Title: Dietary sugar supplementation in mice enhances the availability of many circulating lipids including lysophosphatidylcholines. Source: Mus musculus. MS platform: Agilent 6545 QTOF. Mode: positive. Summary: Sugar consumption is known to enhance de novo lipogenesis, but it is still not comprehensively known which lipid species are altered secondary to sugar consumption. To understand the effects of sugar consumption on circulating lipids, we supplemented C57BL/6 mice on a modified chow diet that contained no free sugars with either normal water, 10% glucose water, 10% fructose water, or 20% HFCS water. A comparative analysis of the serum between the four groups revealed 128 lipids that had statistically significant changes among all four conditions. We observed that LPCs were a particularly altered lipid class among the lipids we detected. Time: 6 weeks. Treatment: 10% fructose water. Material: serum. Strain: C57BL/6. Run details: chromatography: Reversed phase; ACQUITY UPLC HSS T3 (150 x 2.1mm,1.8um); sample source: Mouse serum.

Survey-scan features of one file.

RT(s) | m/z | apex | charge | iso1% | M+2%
945 | 1026.5 | 1.2e3 | - | - | -
945 | 777.6 | 6.8e2 | - | - | -
946 | 964.5 | 6.5e2 | 1 | 57 | -
946 | 928.5 | 4.1e2 | - | - | -
946 | 832.6 | 6.7e2 | - | - | -
946 | 850.6 | 6.2e2 | 1 | 63 | -
946 | 1179.8 | 4.0e2 | - | - | -
947 | 794.6 | 6.6e2 | - | - | -
947 | 928.0 | 3.8e2 | - | - | -
947 | 1180.3 | 5.9e2 | - | - | -
947 | 888.5 | 5.3e2 | - | - | -
947 | 826.0 | 4.0e2 | - | - | -
947 | 1509.1 | 3.9e2 | 1 | 99 | -
948 | 1635.6 | 1.2e3 | 1 | 37 | -
948 | 928.6 | 9.2e2 | 1 | 56 | -
948 | 776.6 | 6.5e2 | - | - | -
948 | 1265.8 | 5.4e2 | - | - | -
948 | 1220.8 | 5.0e2 | - | - | -
948 | 484.4 | 4.9e2 | - | - | -
948 | 811.6 | 4.8e2 | - | - | -
948 | 1341.8 | 4.2e2 | - | - | -
948 | 825.5 | 4.0e2 | - | - | -
948 | 1623.6 | 5.7e2 | 1 | 81 | -
948 | 651.5 | 5.5e2 | 1 | 67 | -
948 | 1331.3 | 5.0e2 | - | - | -
948 | 933.5 | 4.6e2 | - | - | -
948 | 911.6 | 4.5e2 | - | - | -
948 | 1180.8 | 4.0e2 | - | - | -
948 | 1623.1 | 3.6e2 | - | - | -
949 | 817.6 | 1.4e3 | 1 | 62 | -
949 | 1624.1 | 7.0e2 | 1 | 45 | -
949 | 1274.3 | 5.5e2 | - | - | -
949 | 781.6 | 4.1e2 | - | - | -
949 | 1320.3 | 3.3e2 | - | - | -
949 | 819.1 | 3.3e2 | - | - | -
949 | 184.1 | 9.4e2 | - | - | -
949 | 1330.8 | 6.7e2 | - | - | -
949 | 1265.3 | 3.7e2 | - | - | -
950 | 1232.8 | 1.8e3 | - | - | -
950 | 1330.3 | 5.0e2 | - | - | -
